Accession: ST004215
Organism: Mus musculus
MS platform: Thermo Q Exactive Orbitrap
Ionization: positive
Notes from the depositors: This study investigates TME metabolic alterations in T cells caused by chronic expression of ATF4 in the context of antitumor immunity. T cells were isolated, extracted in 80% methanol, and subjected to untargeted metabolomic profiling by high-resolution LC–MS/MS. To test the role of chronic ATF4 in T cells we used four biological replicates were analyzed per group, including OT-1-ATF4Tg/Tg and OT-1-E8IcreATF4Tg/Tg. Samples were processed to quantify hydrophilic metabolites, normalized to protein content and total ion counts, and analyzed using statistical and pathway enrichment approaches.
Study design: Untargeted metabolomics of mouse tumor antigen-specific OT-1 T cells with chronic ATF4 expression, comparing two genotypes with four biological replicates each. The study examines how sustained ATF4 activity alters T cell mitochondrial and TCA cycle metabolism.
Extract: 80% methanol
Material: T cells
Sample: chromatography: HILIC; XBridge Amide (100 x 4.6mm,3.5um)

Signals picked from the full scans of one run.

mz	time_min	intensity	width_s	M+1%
486.4880	12.41	2.7e5	13	-
422.0743	12.41	2.6e5	30	-
539.4700	12.41	2.3e5	30	-
515.0385	12.41	1.6e5	11	-
707.9872	12.41	1.3e5	16	-
247.0162	12.41	1.3e5	46	-
704.9785	12.41	1.2e5	34	-
338.0194	12.41	1.0e5	36	-
545.0177	12.44	4.4e5	25	-
144.9846	12.44	4.3e5	53	-
500.9917	12.44	4.3e5	15	-
246.9505	12.44	4.2e5	46	-
854.9971	12.44	4.1e5	11	-
527.9755	12.44	4.0e5	33	-
67.2484	12.44	3.5e5	39	-
600.9682	12.44	3.2e5	21	-
472.9967	12.44	3.2e5	21	-
786.9532	12.44	2.8e5	38	-
825.9767	12.44	2.8e5	36	70
703.4737	12.44	2.6e5	31	-
582.9940	12.44	2.5e5	21	-
433.0287	12.44	2.3e5	26	-
744.4760	12.44	2.3e5	13	-
148.0228	12.44	2.2e5	36	-
632.9504	12.44	2.0e5	30	-
664.9960	12.44	2.0e5	15	-
136.0061	12.44	1.9e5	46	-
556.5095	12.44	1.8e5	20	-
518.9902	12.44	1.6e5	34	-
650.9941	12.44	1.6e5	26	-
622.9741	12.44	1.4e5	38	-
736.9698	12.44	1.4e5	30	-
821.9828	12.44	1.1e5	8	-
68.9958	12.44	8.6e4	11	-
514.9231	12.44	7.5e4	31	-
418.9882	12.47	4.5e5	33	-
679.5130	12.47	3.8e5	11	-
490.9629	12.47	3.7e5	34	-
444.9848	12.47	3.4e5	8	-
895.9989	12.47	3.4e5	13	-
66.3325	12.47	3.0e5	21	-
773.4956	12.47	2.9e5	16	-
326.0558	12.47	2.6e5	39	-
761.5149	12.47	2.5e5	28	-
186.9790	12.47	2.4e5	31	-
186.9679	12.47	2.3e5	46	-
845.0204	12.47	2.2e5	28	-
785.4760	12.47	1.9e5	30	-
814.4982	12.47	1.8e5	13	-
504.0778	12.47	1.6e5	31	-
84.5563	12.47	1.6e5	10	-
185.1150	12.47	1.6e5	7	-
591.9498	12.47	1.5e5	18	-
255.9863	12.47	1.4e5	34	-
625.9839	12.47	1.4e5	7	-
791.0247	12.47	1.2e5	25	-
177.0497	12.47	1.2e5	44	-
77.9688	12.47	1.2e5	7	-
818.9735	12.47	1.1e5	10	-
138.0128	12.47	9.9e4	34	-
284.0090	12.47	9.8e4	13	-
498.9557	12.47	9.8e4	39	-
128.9578	12.47	9.7e4	10	-
62.4864	12.47	7.8e4	31	-
269.0176	12.49	4.5e5	38	-
187.0450	12.49	4.5e5	44	-
680.9908	12.49	4.4e5	31	-
206.0399	12.49	4.0e5	46	-
351.0189	12.49	3.9e5	38	-
432.9729	12.49	3.5e5	33	-
732.4950	12.49	3.4e5	18	-
244.0529	12.49	3.3e5	44	-
884.0180	12.49	3.1e5	8	56
176.0291	12.49	3.0e5	51	-
616.9762	12.49	3.0e5	43	-
65.0129	12.49	3.0e5	39	-
75.4449	12.49	2.6e5	23	-
514.9670	12.49	2.4e5	21	-
328.9534	12.49	2.4e5	36	-
269.0217	12.49	2.3e5	38	-
654.9673	12.49	1.9e5	31	-
843.5170	12.49	1.9e5	23	-
87.7489	12.49	1.7e5	39	-
584.9830	12.49	1.7e5	10	-
75.4437	12.49	1.5e5	31	-
408.0588	12.49	1.5e5	7	-
746.9985	12.49	1.5e5	23	-
168.1471	12.49	1.4e5	16	-
108.2496	12.49	1.3e5	33	-
128.9481	12.49	1.2e5	8	-
64.0196	12.49	1.0e5	25	-
124.0586	12.49	7.7e4	610	-
568.9768	12.52	3.3e5	23	-
580.4707	12.52	3.0e5	15	-
458.9447	12.52	2.6e5	49	-
673.9508	12.52	2.2e5	39	-
187.0146	12.52	2.0e5	8	-
868.9547	12.52	1.8e5	43	-
578.9599	12.52	1.7e5	5	-
104.9999	12.52	1.7e5	30	-
